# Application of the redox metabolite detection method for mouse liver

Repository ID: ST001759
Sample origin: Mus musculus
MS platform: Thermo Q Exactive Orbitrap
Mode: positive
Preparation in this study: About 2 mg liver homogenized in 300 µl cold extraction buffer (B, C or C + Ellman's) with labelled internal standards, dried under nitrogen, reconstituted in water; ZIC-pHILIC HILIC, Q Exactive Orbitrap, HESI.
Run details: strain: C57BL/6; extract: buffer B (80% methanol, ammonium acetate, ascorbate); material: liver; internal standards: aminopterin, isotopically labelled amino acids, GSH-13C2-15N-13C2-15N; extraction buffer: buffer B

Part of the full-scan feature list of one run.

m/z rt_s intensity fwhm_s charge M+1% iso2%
102.099 662 1.9e5 423 - - -
364.065 669 2.2e6 15 1 11 2
386.047 669 6.2e5 15 1 13 -
152.057 669 2.4e5 15 - - -
104.107 671 5.8e6 13 - - -
114.091 673 6.9e5 68 - - -
127.039 673 3.8e5 9 1 10 -
744.083 675 6.3e5 13 1 25 -
105.110 675 4.1e5 24 - - -
261.037 675 3.3e5 15 - - -
207.005 675 2.3e5 15 - - -
278.063 675 1.9e5 15 - - -
283.019 678 1.2e6 15 1 8 -
123.055 678 6.6e5 157 - - -
225.016 678 5.0e5 15 1 9 -
243.026 678 3.5e5 15 - - -
305.001 678 3.3e5 15 - - -
74.096 689 3.8e6 15 - - -
164.930 691 1.9e5 50 - - -
159.138 693 1.3e6 37 - - -
114.091 693 6.5e5 11 - - -
265.112 697 2.2e5 42 - - -
635.141 708 1.8e6 15 1 25 9
307.083 708 9.7e5 15 2 23 -
657.124 708 2.5e5 20 1 23 12
613.159 710 6.3e6 13 1 25 10
194.175 710 1.5e6 543 - - -
117.091 710 4.5e5 90 - - -
651.107 710 2.6e5 15 1 21 -
308.091 710 2.4e5 13 1 10 -
114.091 713 6.3e5 11 - - -
75.100 713 2.2e5 61 - - -
203.150 717 4.4e5 26 - - -
114.091 719 6.2e5 9 - - -
117.091 721 3.9e5 9 - - -
114.091 728 6.2e5 7 - - -
74.097 732 3.4e6 9 - - -
128.954 732 6.6e5 22 - - -
114.091 741 6.4e5 22 - - -
74.096 743 3.6e6 15 - - -
128.954 752 7.5e5 22 - - -
298.187 752 5.8e5 22 1 15 -
114.091 761 6.8e5 18 - - -
116.071 761 2.4e5 7 - - -
74.096 763 4.0e6 15 - - -
101.096 763 2.7e6 297 - - -
123.055 763 3.9e5 128 1 9 -
189.160 767 1.4e6 20 1 9 -
177.141 767 2.0e5 24 - - -
133.097 774 6.8e5 24 1 6 -
115.087 774 2.4e5 24 - - -
116.071 776 8.4e5 9 1 6 -
191.139 778 2.0e5 20 - - -
117.091 787 4.0e5 13 - - -
74.096 789 3.9e6 9 - - -
123.040 802 2.0e5 519 - - -
161.129 805 4.9e5 22 1 7 -
117.091 805 3.7e5 9 - - -
74.096 807 4.2e6 15 - - -
74.096 816 3.7e6 11 - - -
159.138 816 1.4e6 169 - - -
114.091 816 6.8e5 48 - - -
117.091 816 4.1e5 15 - - -
128.953 820 8.2e5 15 - - -
74.096 822 3.7e6 11 - - -
130.086 837 8.5e5 8 - - -
130.086 846 1.4e6 17 1 6 -
191.077 846 2.3e5 24 - - -
147.113 847 2.3e6 22 1 7 -
117.091 853 4.2e5 59 - - -
74.097 855 4.2e6 9 - - -
246.181 856 2.2e6 23 1 11 -
137.071 862 3.8e5 18 - - -
128.954 870 7.6e5 38 - - -
137.071 876 4.2e5 20 - - -
128.954 880 7.7e5 8 - - -
74.096 883 4.9e6 36 1 5 -
114.091 883 6.6e5 77 - - -
123.055 883 3.4e5 142 - - -
118.086 883 3.2e5 30 - - -
185.127 885 1.5e6 26 - - -
175.119 885 8.4e5 24 - - -
117.091 897 4.3e5 56 - - -
74.096 914 4.2e6 14 - - -
128.954 914 7.7e5 14 - - -
74.096 926 4.1e6 14 - - -
128.954 929 7.9e5 15 - - -
128.954 945 7.3e5 20 - - -
117.091 948 3.1e5 9 - - -
128.954 953 7.1e5 24 - - -
117.091 983 3.0e5 21 - - -
118.086 986 4.7e5 8 1 7 -
128.954 1006 6.5e5 29 - - -
123.055 1024 2.7e5 187 - - -
114.091 1037 6.0e5 47 - - -
118.086 1037 5.8e5 6 1 5 -
74.096 1039 3.4e6 23 - - -
128.954 1039 6.0e5 14 - - -
128.954 1046 6.3e5 9 - - -
128.954 1061 5.7e5 18 - - -
128.954 1079 6.3e5 17 - - -
74.096 1092 3.0e6 50 - - -
114.091 1092 6.1e5 95 - - -
128.954 1102 7.8e5 20 - - -
135.102 1102 7.3e5 154 - - -
74.096 1107 2.4e6 11 - - -
74.096 1119 2.6e6 18 - - -
128.954 1132 1.2e6 20 - - -
74.096 1135 2.7e6 23 - - -
128.954 1152 1.9e6 20 - - -
202.922 1156 2.9e5 113 - - -
74.097 1158 2.3e6 5 - - -
74.096 1162 3.0e6 9 - - -
234.918 1175 1.3e6 39 - - -
114.091 1175 5.8e5 42 - - -
101.096 1176 8.6e5 51 - - -
340.882 1176 5.5e5 36 - - -
128.954 1184 4.5e6 36 1 1 -
168.946 1184 5.2e5 44 - - -
380.874 1184 4.1e5 35 - - -
486.839 1184 2.3e5 33 1 11 -
74.096 1185 2.7e6 6 - - -
274.910 1185 1.1e6 36 - - -
446.846 1185 3.2e5 33 1 8 -
552.811 1185 1.9e5 32 - - -
199.130 1187 2.7e5 41 1 13 -
74.096 1197 2.6e6 23 - - -
144.927 1200 1.3e6 9 1 1 9
250.891 1200 3.2e5 14 - - -
290.884 1200 2.8e5 12 - - -
306.858 1205 2.1e5 12 - - -
266.865 1206 2.9e5 15 - - -
282.839 1214 3.2e5 51 - - -
94.930 1215 3.6e5 11 - - -
160.901 1220 1.7e6 24 - - -
74.096 1224 2.1e6 14 - - -
94.930 1227 5.5e5 14 - - -
176.875 1236 2.6e6 38 1 1 24
94.930 1236 5.3e5 9 - - -
298.813 1236 4.4e5 41 - - -
314.787 1236 3.0e5 29 - - -
216.868 1236 2.5e5 47 - - -
74.096 1241 2.5e6 27 - - -
94.930 1242 4.7e5 11 - - -
144.927 1248 4.8e5 14 - - -
